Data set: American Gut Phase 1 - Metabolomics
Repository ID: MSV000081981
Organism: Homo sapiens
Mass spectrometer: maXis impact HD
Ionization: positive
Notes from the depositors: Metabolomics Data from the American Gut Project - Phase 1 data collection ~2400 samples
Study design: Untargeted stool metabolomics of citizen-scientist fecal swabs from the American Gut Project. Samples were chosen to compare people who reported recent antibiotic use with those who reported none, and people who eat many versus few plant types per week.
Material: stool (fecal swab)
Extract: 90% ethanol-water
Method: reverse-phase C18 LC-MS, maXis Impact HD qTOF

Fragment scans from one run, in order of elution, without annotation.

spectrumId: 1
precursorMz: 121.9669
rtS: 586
mz_array: [105.068, 121.964]
intensity_array: [206, 1000]

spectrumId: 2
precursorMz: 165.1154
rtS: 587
mz_array: [80.947, 83.062, 84.048, 84.063, 108.082, 123.081, 124.087, 125.086, 125.114, 148.084, 149.092, 149.108, 165.114]
intensity_array: [20, 184, 43, 40, 22, 37, 1000, 81, 42, 75, 45, 32, 494]

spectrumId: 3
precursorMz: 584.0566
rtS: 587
mz_array: [130.062, 147.018, 157.123, 169.004, 195.966, 200.947, 244.935, 299.112, 318.319, 325.305, 379.883, 393.246, 401.268, 416.085, 433.227, 450.382, 459.134, 535.511, 545.380, 564.520, 581.298, 581.334, 581.510, 582.364]
intensity_array: [199, 167, 179, 147, 205, 179, 167, 173, 167, 141, 186, 250, 179, 147, 167, 186, 147, 141, 147, 147, 250, 154, 186, 1000]

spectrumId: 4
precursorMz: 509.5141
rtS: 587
mz_array: [125.981, 126.063, 133.086, 144.018, 148.983, 168.042, 183.181, 184.888, 206.874, 226.191, 233.984, 242.849, 253.270, 254.250, 255.258, 257.930, 267.030, 271.994, 274.281, 281.295, 282.280, 283.172, 283.283, 284.820, 293.909, 298.974, 299.307, 300.306, 309.118, 333.882, 364.974, 392.175, 506.340, 507.275, 507.346, 507.475]
intensity_array: [149, 149, 143, 137, 137, 255, 174, 161, 130, 143, 217, 137, 155, 1000, 354, 261, 137, 261, 130, 286, 670, 180, 335, 143, 217, 186, 292, 279, 236, 149, 143, 180, 211, 211, 193, 130]

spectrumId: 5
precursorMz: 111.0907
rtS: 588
mz_array: [82.937, 85.040, 97.012, 98.007, 111.092]
intensity_array: [33, 61, 134, 57, 1000]

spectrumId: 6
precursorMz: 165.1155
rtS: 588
mz_array: [83.061, 84.048, 97.078, 103.043, 107.057, 123.078, 124.087, 125.072, 136.055, 138.097, 148.089, 149.087, 165.113]
intensity_array: [60, 61, 26, 32, 38, 35, 1000, 123, 37, 21, 97, 55, 454]

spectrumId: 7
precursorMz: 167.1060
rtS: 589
mz_array: [83.063, 84.045, 98.070, 107.061, 114.028, 124.088, 124.140, 125.086, 126.063, 126.101, 127.997, 142.970, 148.070, 148.089, 149.072, 149.110, 150.063, 151.013, 165.103]
intensity_array: [21, 23, 21, 25, 20, 1000, 27, 182, 19, 22, 32, 16, 16, 35, 29, 15, 21, 42, 20]

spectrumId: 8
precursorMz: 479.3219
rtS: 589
mz_array: [98.984, 135.075, 154.976, 170.030, 184.887, 200.154, 212.045, 216.926, 229.039, 235.178, 240.970, 251.127, 263.952, 283.014, 284.266, 298.007, 308.998, 317.876, 353.266, 356.967, 420.829, 422.195, 431.355, 437.049, 476.313, 477.320, 479.323]
intensity_array: [100, 58, 62, 56, 42, 40, 60, 49, 69, 42, 71, 47, 42, 71, 60, 53, 51, 47, 56, 49, 49, 49, 49, 47, 51, 36, 1000]

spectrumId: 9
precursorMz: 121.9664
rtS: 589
mz_array: [82.070, 83.060, 121.967]
intensity_array: [214, 132, 1000]

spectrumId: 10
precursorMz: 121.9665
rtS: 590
mz_array: [95.064, 121.967]
intensity_array: [130, 1000]

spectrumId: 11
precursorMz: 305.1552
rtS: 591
mz_array: [91.056, 104.007, 105.006, 118.088, 119.045, 133.086, 142.124, 148.013, 151.015, 156.970, 161.066, 168.041, 185.114, 191.016, 212.240, 235.095, 248.041, 303.110, 303.132, 305.156]
intensity_array: [127, 50, 36, 42, 41, 35, 35, 44, 57, 33, 41, 94, 55, 39, 69, 55, 44, 31, 28, 1000]

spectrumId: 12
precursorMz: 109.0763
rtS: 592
mz_array: [93.057, 98.018, 109.076]
intensity_array: [62, 100, 1000]

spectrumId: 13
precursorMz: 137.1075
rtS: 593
mz_array: [84.057, 121.077, 137.110]
intensity_array: [66, 100, 1000]

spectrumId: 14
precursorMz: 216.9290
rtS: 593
mz_array: [80.948, 90.976, 110.915, 136.086, 173.988, 175.100, 188.116, 215.114]
intensity_array: [1000, 819, 283, 323, 283, 192, 192, 263]

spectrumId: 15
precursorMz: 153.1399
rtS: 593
mz_array: [84.044, 111.072, 112.089, 112.113, 124.086, 134.101, 136.074, 151.108, 153.138]
intensity_array: [92, 82, 61, 82, 55, 68, 61, 82, 1000]

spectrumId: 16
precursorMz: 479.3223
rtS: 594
mz_array: [90.979, 124.938, 155.110, 165.054, 184.890, 189.046, 216.921, 216.968, 222.979, 226.950, 242.137, 251.012, 269.174, 272.974, 311.142, 344.809, 354.980, 361.243, 401.212, 412.965, 432.362, 436.365, 436.976, 437.108, 440.984, 462.267, 476.306, 476.431, 477.434, 479.324]
intensity_array: [143, 66, 70, 59, 44, 63, 49, 56, 44, 44, 82, 42, 70, 70, 49, 54, 42, 40, 54, 49, 42, 47, 75, 40, 42, 42, 77, 56, 44, 1000]

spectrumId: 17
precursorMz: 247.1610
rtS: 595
mz_array: [80.949, 88.075, 124.086, 125.091, 145.936, 148.087, 149.091, 162.085, 165.117, 205.079, 206.146, 231.058]
intensity_array: [39, 42, 1000, 138, 25, 110, 41, 55, 35, 41, 28, 39]

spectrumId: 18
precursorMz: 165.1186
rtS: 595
mz_array: [81.042, 84.045, 107.063, 108.046, 121.043, 123.093, 124.088, 125.072, 125.087, 126.069, 147.092, 148.086, 149.091]
intensity_array: [36, 55, 53, 34, 38, 22, 1000, 52, 66, 24, 29, 71, 27]

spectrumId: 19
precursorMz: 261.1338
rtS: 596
mz_array: [90.976, 95.083, 176.113, 200.125, 218.089, 219.133, 261.134]
intensity_array: [81, 50, 66, 81, 76, 43, 1000]

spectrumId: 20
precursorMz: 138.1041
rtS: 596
mz_array: [83.062, 96.083, 109.075, 110.073, 110.911, 120.036, 131.996, 138.102]
intensity_array: [120, 100, 76, 100, 55, 76, 96, 1000]

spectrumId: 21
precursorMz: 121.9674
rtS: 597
mz_array: [121.075, 121.967, 122.069, 122.099]
intensity_array: [102, 1000, 93, 285]

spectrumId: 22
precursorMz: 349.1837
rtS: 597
mz_array: [80.952, 90.974, 136.086, 162.997, 169.040, 177.097, 205.081, 208.213, 220.140, 347.161, 347.191, 349.183]
intensity_array: [55, 55, 52, 45, 52, 60, 40, 76, 55, 40, 71, 1000]

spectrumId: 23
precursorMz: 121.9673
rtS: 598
mz_array: [83.059, 121.966]
intensity_array: [48, 1000]

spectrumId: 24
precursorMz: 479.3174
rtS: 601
mz_array: [90.976, 98.985, 107.968, 159.971, 163.154, 175.029, 181.962, 190.068, 197.978, 202.163, 204.989, 206.873, 217.121, 233.022, 239.146, 242.097, 267.172, 275.012, 278.984, 282.978, 297.101, 311.141, 320.856, 343.013, 345.228, 359.215, 361.213, 379.298, 393.083, 415.071, 417.292, 419.288, 441.304, 477.238, 477.292, 479.324]
intensity_array: [114, 39, 33, 35, 46, 52, 70, 66, 37, 63, 39, 33, 50, 46, 50, 35, 46, 37, 57, 37, 39, 44, 52, 77, 52, 39, 50, 33, 35, 33, 35, 33, 42, 53, 44, 1000]

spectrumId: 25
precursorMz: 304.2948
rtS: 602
mz_array: [91.056, 104.007, 150.990, 162.910, 163.001, 168.037, 170.034, 190.018, 191.018, 212.235, 218.151, 218.924, 219.928, 234.981, 247.165, 258.006, 284.824, 287.129, 288.147, 302.301]
intensity_array: [758, 1000, 262, 175, 194, 738, 223, 971, 252, 874, 223, 340, 252, 282, 243, 437, 223, 204, 311, 466]

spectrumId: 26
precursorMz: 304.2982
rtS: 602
mz_array: [87.978, 90.983, 91.055, 92.060, 104.011, 121.101, 135.009, 151.012, 155.966, 168.037, 170.030, 171.064, 190.021, 191.021, 197.047, 212.238, 217.001, 239.009, 245.082, 246.068, 258.015, 263.141, 304.302]
intensity_array: [74, 69, 217, 40, 60, 63, 112, 128, 45, 320, 101, 54, 150, 72, 63, 235, 43, 54, 51, 69, 121, 36, 1000]

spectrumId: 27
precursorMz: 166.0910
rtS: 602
mz_array: [83.059, 84.046, 85.046, 107.060, 122.084, 123.078, 124.088, 125.080, 148.086, 149.090, 151.050, 151.112]
intensity_array: [70, 59, 23, 46, 43, 43, 1000, 169, 42, 24, 29, 25]

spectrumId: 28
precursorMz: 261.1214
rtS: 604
mz_array: [90.977, 123.047, 137.079, 158.967, 188.092, 191.911, 192.073]
intensity_array: [1000, 289, 289, 217, 241, 313, 578]

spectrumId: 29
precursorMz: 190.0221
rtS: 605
mz_array: [87.978, 104.010, 105.005, 107.060, 122.019, 130.027, 132.083, 132.988, 136.115, 146.054, 147.015, 147.051, 147.930, 149.081, 150.115, 164.119, 172.090, 173.091]
intensity_array: [293, 1000, 137, 83, 68, 128, 63, 66, 51, 74, 54, 103, 57, 80, 142, 57, 57, 125]

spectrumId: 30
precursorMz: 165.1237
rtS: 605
mz_array: [83.063, 123.078, 124.087, 125.071, 132.069, 147.092, 148.088]
intensity_array: [35, 102, 1000, 160, 38, 69, 156]
